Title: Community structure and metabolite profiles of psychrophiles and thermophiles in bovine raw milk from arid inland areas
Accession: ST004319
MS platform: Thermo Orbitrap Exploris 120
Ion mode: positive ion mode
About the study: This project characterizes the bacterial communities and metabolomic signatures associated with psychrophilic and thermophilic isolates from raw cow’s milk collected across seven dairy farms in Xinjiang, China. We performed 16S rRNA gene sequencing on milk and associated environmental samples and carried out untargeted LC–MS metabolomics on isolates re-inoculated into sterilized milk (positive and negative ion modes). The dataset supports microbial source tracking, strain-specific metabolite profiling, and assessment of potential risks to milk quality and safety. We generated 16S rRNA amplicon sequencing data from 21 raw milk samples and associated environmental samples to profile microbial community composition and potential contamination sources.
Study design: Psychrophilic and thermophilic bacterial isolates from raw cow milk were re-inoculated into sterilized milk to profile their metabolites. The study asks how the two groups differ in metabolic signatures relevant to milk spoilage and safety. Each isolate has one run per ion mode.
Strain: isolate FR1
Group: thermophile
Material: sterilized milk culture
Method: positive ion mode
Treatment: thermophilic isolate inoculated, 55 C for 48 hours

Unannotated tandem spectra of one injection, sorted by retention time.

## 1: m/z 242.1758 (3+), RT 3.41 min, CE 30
(81.0701,40)
(84.0809,9)
(85.0650,12)
(95.0860,7)
(102.0917,100)
(103.0952,4)
(123.1172,99)
(124.1205,9)
(128.1077,4)
(140.1437,22)
(142.5973,10)
(143.0976,3)
(145.0503,11)
(162.0768,4)
(164.6101,9)
(165.1117,3)
(171.1259,42)
(171.6272,8)
(184.1347,2)
(193.1389,30)
(193.6409,6)
(202.1080,50)
(203.1115,4)
(228.1238,3)
(231.9020,3)
(240.1610,6)
(258.1710,54)
(259.1746,8)
(284.1873,5)
(301.2144,7)
(302.1965,25)
(303.2019,5)
(324.2188,11)
(345.2401,16)
(346.2425,4)
(380.2791,3)

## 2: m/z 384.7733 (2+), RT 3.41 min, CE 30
(81.0703,9)
(84.0809,3)
(102.0917,100)
(103.0950,3)
(123.1171,16)
(128.1069,4)
(184.1700,3)
(193.1387,3)
(202.1078,13)
(234.1786,5)
(234.6802,2)
(284.1870,10)
(302.1969,4)
(384.7740,5)
(402.2151,4)
(485.2908,2)
(585.3765,26)
(586.3806,8)

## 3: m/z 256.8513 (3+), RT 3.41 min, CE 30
(81.0702,20)
(84.0810,5)
(85.0653,5)
(102.0916,100)
(103.0954,3)
(123.1172,53)
(124.1210,6)
(142.5982,2)
(143.0950,3)
(145.0499,5)
(162.0766,3)
(164.6104,7)
(184.1703,4)
(193.1389,37)
(193.6408,9)
(202.1086,32)
(203.1123,4)
(216.2723,3)
(284.1868,5)
(302.1967,30)
(303.2006,5)
(324.2186,6)
(345.2403,13)
(414.0258,3)

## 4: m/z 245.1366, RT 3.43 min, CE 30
(50.4410,2)
(85.0285,8)
(245.1365,100)

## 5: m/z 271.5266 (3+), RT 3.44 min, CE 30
(95.0862,4)
(102.0917,100)
(103.0952,5)
(106.0868,5)
(114.5657,7)
(123.1172,76)
(124.1205,7)
(128.1078,4)
(143.0948,3)
(145.0502,14)
(146.1181,41)
(162.0766,4)
(164.6100,14)
(165.1097,6)
(172.1343,2)
(173.1239,2)
(184.1703,3)
(186.6238,5)
(193.1392,31)
(193.6413,9)
(202.1082,42)
(203.1126,4)
(215.1523,29)
(215.6530,7)
(246.1341,9)
(284.1880,4)
(302.1974,27)
(303.2011,4)
(315.2050,4)
(324.2182,10)
(345.2396,15)
(346.2236,31)
(347.2271,5)
(368.2458,3)
(389.2657,13)
(390.2691,3)

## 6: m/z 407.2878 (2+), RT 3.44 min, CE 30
(102.0916,100)
(103.0952,5)
(103.7673,2)
(123.1174,26)
(124.1211,3)
(128.1071,4)
(146.1180,37)
(147.1213,3)
(150.1091,2)
(202.1078,15)
(215.1530,3)
(234.1784,6)
(256.1921,7)
(284.1866,11)
(324.2181,3)
(385.2714,3)
(407.2892,6)
(429.2985,4)
(585.3765,8)
(586.3802,3)
(629.4021,37)
(630.4039,14)

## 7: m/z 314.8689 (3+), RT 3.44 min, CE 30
(102.0914,100)
(115.9817,13)
(123.1172,93)
(143.0943,16)
(146.1182,18)
(150.0417,14)
(150.0571,15)
(172.6333,12)
(177.7163,13)
(177.8408,14)
(193.1396,43)
(202.1082,74)
(215.1513,28)
(245.1490,14)
(276.1463,32)
(280.1663,20)
(302.1976,31)
(345.2415,14)

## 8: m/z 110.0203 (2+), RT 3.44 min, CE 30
(68.9935,3)
(77.9989,46)
(78.5005,2)
(86.0066,4)
(87.0042,100)
(87.5055,5)
(88.0044,11)
(89.5069,34)
(90.0083,3)
(98.0146,4)
(98.5123,35)
(99.0135,3)
(99.5124,8)
(107.0199,3)
(110.0203,16)
(113.9640,25)
(118.5279,4)
(131.9746,17)
(154.9907,6)

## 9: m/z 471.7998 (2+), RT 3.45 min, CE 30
(102.0914,97)
(106.9222,21)
(117.2945,22)
(123.1168,30)
(152.3334,27)
(186.3423,21)
(202.1080,48)
(276.1436,100)
(284.1903,28)
(334.7278,36)
(579.0604,25)

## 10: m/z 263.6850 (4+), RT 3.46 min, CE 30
(120.8824,29)
(123.1174,85)
(129.9648,26)
(134.9082,28)
(143.0942,100)
(177.7658,25)
(184.1351,26)
(193.1390,53)
(202.1090,85)
(302.1977,58)

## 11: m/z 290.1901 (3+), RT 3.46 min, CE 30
(95.0859,6)
(101.0239,2)
(102.0916,71)
(103.0951,4)
(114.5654,10)
(123.1172,79)
(124.1205,7)
(126.0553,2)
(128.1078,4)
(143.0945,63)
(143.5958,9)
(145.0499,18)
(156.1023,6)
(162.0764,6)
(164.6098,9)
(184.1350,5)
(193.1391,43)
(193.6408,10)
(202.1080,100)
(203.1114,9)
(223.4890,5)
(227.1395,8)
(228.1229,5)
(234.1791,5)
(234.6795,3)
(243.1476,13)
(243.6488,3)
(245.1500,13)
(284.1861,7)
(302.1971,40)
(303.2005,6)
(324.2176,11)
(345.2400,15)
(346.2433,3)
(402.2126,8)
(445.2531,4)

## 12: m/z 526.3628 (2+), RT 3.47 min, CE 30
(123.1174,46)
(141.0850,22)
(184.1694,41)
(198.6153,24)
(202.1072,30)
(208.4852,24)
(284.6851,49)
(291.2112,24)
(313.6176,22)
(334.7279,40)
(375.7679,100)
(376.2713,32)
(485.2891,31)
(526.3618,55)
(774.9876,26)
(868.5646,53)
(948.5123,25)

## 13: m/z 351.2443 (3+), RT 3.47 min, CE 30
(123.1174,87)
(184.1705,35)
(193.1395,100)
(193.6426,38)
(202.1078,73)
(284.1876,47)
(284.6847,44)
(302.1961,60)
(334.7287,71)
(535.9539,31)
(742.1628,36)

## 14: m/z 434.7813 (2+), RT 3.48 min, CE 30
(95.0859,2)
(102.0917,100)
(103.0950,5)
(123.1173,44)
(124.1208,3)
(128.1073,4)
(145.0501,8)
(162.0770,5)
(166.1602,2)
(184.1334,2)
(184.1697,3)
(193.1395,5)
(202.1083,95)
(203.1117,9)
(228.1248,4)
(234.1785,14)
(234.6803,3)
(245.1507,2)
(284.1869,25)
(284.6859,3)
(285.1866,6)
(302.1966,5)
(324.2185,4)
(334.7292,25)
(335.2310,10)
(385.2729,7)
(402.2147,6)
(434.7819,7)
(485.2874,26)
(486.2910,6)
(585.3777,17)
(586.3788,5)
(628.4171,5)
(685.3937,15)
(686.3953,7)

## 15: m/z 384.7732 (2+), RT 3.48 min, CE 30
(81.0703,12)
(102.0918,100)
(122.5982,6)
(123.1174,15)
(184.1697,6)
(202.1083,20)
(234.1792,14)
(284.1857,9)
(302.1972,5)
(384.7709,9)
(469.4996,6)
(585.3775,30)
(586.3854,12)

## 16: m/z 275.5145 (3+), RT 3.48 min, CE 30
(114.5658,28)
(123.1173,100)
(123.7554,11)
(124.1207,15)
(140.1437,23)
(143.0948,96)
(143.5963,12)
(145.0506,19)
(171.1261,75)
(202.1083,92)
(245.1522,23)
(258.1708,71)
(299.2357,11)
(301.2146,16)
(315.5000,11)
(341.2428,12)
(380.2821,12)

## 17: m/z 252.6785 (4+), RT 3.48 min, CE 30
(110.8597,17)
(123.1171,100)
(124.4315,18)
(129.7920,15)
(143.0941,35)
(145.0500,25)
(155.5567,15)
(171.1264,57)
(184.1345,23)
(193.0870,36)
(193.1403,23)
(202.1084,86)
(258.1721,43)
(258.7993,19)
(259.1777,16)
(302.1968,35)
(337.1583,19)

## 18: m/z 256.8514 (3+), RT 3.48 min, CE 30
(81.0702,27)
(85.0653,11)
(102.0917,100)
(119.3188,7)
(123.1174,66)
(124.1211,10)
(140.1439,11)
(193.1392,45)
(193.6402,12)
(202.1081,38)
(246.1354,11)
(302.1985,28)
(324.2168,8)
(328.1364,7)
(345.2377,12)
(501.5996,7)
(584.4124,9)

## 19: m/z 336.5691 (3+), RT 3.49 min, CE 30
(123.1173,93)
(140.1444,16)
(145.0498,17)
(153.1965,18)
(171.1255,82)
(193.1397,29)
(202.1075,100)
(258.1712,48)
(284.1860,18)
(284.6848,27)
(313.2182,19)
(350.0528,17)
(353.6829,20)
(374.1538,20)
(485.2832,22)
(488.4107,18)
(636.6033,18)

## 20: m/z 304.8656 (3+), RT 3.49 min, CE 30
(102.0919,80)
(107.2349,18)
(114.5665,29)
(123.1173,100)
(143.0946,76)
(156.1031,21)
(164.6105,19)
(193.1400,34)
(198.3710,16)
(202.1083,100)
(209.5344,16)
(240.5988,18)
(246.1332,30)
(253.8815,28)
(302.1964,46)
(767.5154,19)

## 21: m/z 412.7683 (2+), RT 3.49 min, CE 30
(96.8135,9)
(123.1175,46)
(137.3026,8)
(140.1439,24)
(202.1080,100)
(203.1084,11)
(212.1656,28)
(217.7590,9)
(218.9937,9)
(228.1251,9)
(284.1881,17)
(312.7153,53)
(313.2191,30)
(341.2433,13)
(485.2878,20)
(541.3482,14)
(664.3001,10)

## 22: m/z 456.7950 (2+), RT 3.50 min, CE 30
(102.0916,100)
(120.8692,18)
(123.1170,73)
(146.6735,12)
(183.1458,14)
(202.1086,41)
(234.1789,33)
(246.1352,53)
(279.1580,14)
(284.1862,17)
(306.4206,15)
(334.7302,48)
(335.2330,19)
(485.2896,39)
(873.7897,15)

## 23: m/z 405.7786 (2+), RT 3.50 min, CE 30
(96.1301,9)
(102.0918,100)
(123.1180,35)
(144.1027,68)
(146.1191,12)
(202.1082,19)
(585.3789,24)
(629.3990,19)

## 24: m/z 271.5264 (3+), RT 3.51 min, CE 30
(87.0445,23)
(102.0916,100)
(123.1171,94)
(144.1026,52)
(146.1185,10)
(193.1396,20)
(202.1089,54)
(215.1527,23)
(230.1419,13)
(302.1985,43)
(344.2067,13)

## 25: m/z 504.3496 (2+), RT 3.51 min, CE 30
(123.1174,72)
(140.1440,100)
(202.1082,86)
(284.1877,62)
(334.7311,71)
(341.2470,55)
(485.2854,57)
(585.3765,67)
(824.5419,51)

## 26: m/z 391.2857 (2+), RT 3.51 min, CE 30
(149.0238,100)
(183.2179,12)
(310.4692,14)
(338.5802,12)
(358.9725,11)

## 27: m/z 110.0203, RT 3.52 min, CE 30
(42.0340,20)
(68.9935,3)
(77.9990,46)
(86.0067,3)
(87.0042,100)
(88.0044,11)
(90.0084,2)
(98.0146,4)
(99.0136,3)
(107.0200,3)
(110.0204,16)

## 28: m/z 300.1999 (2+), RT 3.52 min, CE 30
(73.9730,11)
(80.8895,9)
(81.0705,18)
(85.0651,26)
(85.1999,9)
(115.0396,12)
(123.1175,53)
(123.6447,9)
(124.1204,13)
(140.1442,11)
(143.0950,70)
(155.6040,11)
(159.0661,35)
(165.1069,11)
(184.1346,13)
(193.1401,13)
(202.1088,82)
(216.1234,100)
(245.1512,25)
(247.2336,10)
(250.1541,49)
(250.6578,22)
(302.1963,17)
(324.2188,19)
(459.2709,30)

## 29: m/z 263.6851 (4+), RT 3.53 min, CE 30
(113.0601,12)
(114.5654,12)
(123.0793,4)
(123.1173,100)
(124.1206,9)
(128.1076,6)
(143.0947,52)
(143.5963,8)
(145.0499,22)
(156.1027,5)
(162.0762,11)
(164.6093,11)
(165.1097,4)
(184.1340,10)
(184.1713,5)
(193.1391,82)
(193.6404,16)
(202.1082,90)
(203.1118,10)
(206.1477,6)
(223.4892,5)
(227.1411,10)
(228.1230,4)
(234.1790,9)
(243.1484,4)
(245.1501,15)
(284.1862,12)
(293.1925,6)
(302.1975,45)
(303.1994,8)
(314.7160,4)
(324.2187,13)
(345.2401,23)
(346.2415,6)
(402.2161,4)
(445.2567,6)

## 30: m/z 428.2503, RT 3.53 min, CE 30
(63.8883,28)
(87.0449,38)
(89.0601,100)
(99.0444,35)
(102.0917,34)
(111.0448,39)
(149.1402,29)

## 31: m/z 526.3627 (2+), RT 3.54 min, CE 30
(123.1173,84)
(128.1073,20)
(166.1597,23)
(184.1703,66)
(202.1082,85)
(234.1795,14)
(245.1508,10)
(284.1866,42)
(284.6846,21)
(285.1837,31)
(302.1975,26)
(324.2171,13)
(325.7241,28)
(326.2247,10)
(334.7291,81)
(335.2307,32)
(375.7684,100)
(376.2694,44)
(376.7722,9)
(385.2714,49)
(456.3042,13)
(467.3507,21)
(476.3178,50)
(476.8195,29)
(485.2878,61)
(486.2901,12)
(526.3629,64)
(567.3660,31)
(568.3671,12)
(585.3770,66)
(586.3790,17)
(668.4472,16)
(768.4623,18)
(868.5553,91)
(869.5602,41)
(870.5621,11)

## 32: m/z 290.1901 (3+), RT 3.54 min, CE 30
(102.0918,48)
(123.1175,77)
(143.0947,23)
(145.0498,14)
(171.1265,17)
(193.1408,15)
(202.1080,100)
(467.7183,15)

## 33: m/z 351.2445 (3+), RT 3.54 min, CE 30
(123.1173,88)
(124.1209,7)
(128.1074,8)
(143.0948,16)
(145.0504,7)
(162.0766,5)
(184.1337,20)
(184.1696,13)
(193.1391,91)
(193.6410,19)
(202.1082,100)
(203.1116,9)
(206.1470,5)
(228.1250,6)
(234.1783,21)
(234.6797,5)
(245.1504,12)
(284.1868,25)
(284.6843,26)
(285.1859,20)
(302.1968,40)
(303.2002,9)
(317.8828,7)
(324.2179,17)
(327.2296,7)
(334.7285,39)
(335.2307,17)
(345.2397,15)
(385.2760,9)
(434.7799,9)
(485.2872,22)
(486.2925,6)
(585.3757,28)
(586.3799,7)
(628.4153,6)
(685.3917,6)

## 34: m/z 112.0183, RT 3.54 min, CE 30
(42.0340,23)
(70.9421,4)
(78.9994,5)
(79.9975,4)
(88.0045,100)
(89.0022,61)
(90.0012,5)
(97.0098,28)
(98.0075,21)
(99.0067,2)
(100.0133,5)
(101.0113,2)

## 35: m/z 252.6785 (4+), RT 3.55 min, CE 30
(114.5655,8)
(123.1173,100)
(124.1203,11)
(140.1439,20)
(142.5974,6)
(143.0947,26)
(143.5963,3)
(145.0501,20)
(162.0768,6)
(164.6099,3)
(171.1261,63)
(171.6276,12)
(184.1344,7)
(193.0869,7)
(193.1391,41)
(193.6408,9)
(202.1082,82)
(202.1326,3)
(203.1117,8)
(206.1478,3)
(212.1651,9)
(227.1409,6)
(228.1242,3)
(234.1783,3)
(240.1609,4)
(245.1498,8)
(258.1709,36)
(259.1737,6)
(271.1780,3)
(284.1862,6)
(301.2141,7)
(302.1966,23)
(324.2182,9)
(345.2400,10)
(380.2823,3)
(402.2180,3)

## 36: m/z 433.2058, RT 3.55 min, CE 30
(68.9254,3)
(73.9920,3)
(89.0601,8)
(386.9277,3)
(433.2058,100)

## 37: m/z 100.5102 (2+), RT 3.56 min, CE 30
(48.7420,13)
(56.0428,12)
(56.9652,25)
(58.5048,15)
(59.0607,78)
(68.8465,13)
(70.0127,34)
(72.0445,15)
(79.0180,100)
(88.0234,30)
(90.5266,19)
(97.1588,13)
(120.6709,12)
(129.0814,13)

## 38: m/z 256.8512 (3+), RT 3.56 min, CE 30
(81.0703,30)
(102.0916,100)
(109.3029,18)
(109.9492,18)
(123.1176,64)
(193.1392,56)
(202.1086,53)
(203.2796,18)
(221.5754,19)
(302.1983,34)

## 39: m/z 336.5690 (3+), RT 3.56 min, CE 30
(123.1173,82)
(124.1208,6)
(128.1081,5)
(140.1440,23)
(145.0505,8)
(171.1260,66)
(171.6281,13)
(184.1341,15)
(184.1703,7)
(193.1393,33)
(193.6406,7)
(202.1081,100)
(203.1113,10)
(212.1649,12)
(234.1781,8)
(245.1506,5)
(258.1709,35)
(284.1872,19)
(284.6847,8)
(285.1833,10)
(301.2132,6)
(302.1963,12)
(303.2047,7)
(312.7157,24)
(313.2187,7)
(324.2178,10)
(334.7294,9)
(341.2443,10)
(345.2394,6)
(380.2799,5)
(385.2710,6)
(402.2139,4)
(412.7686,5)
(485.2892,15)
(541.3503,11)
(585.3798,9)

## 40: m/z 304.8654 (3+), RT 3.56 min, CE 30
(102.0917,100)
(103.9272,12)
(114.5655,16)
(123.1173,96)
(143.0946,46)
(145.0509,35)
(165.1087,19)
(193.1393,33)
(202.1085,81)
(245.1514,19)
(246.1345,26)
(253.8819,31)
(265.1604,32)
(302.1971,23)
(324.2203,15)
(345.2422,18)
(346.1510,16)
(426.3185,14)
(849.9473,14)
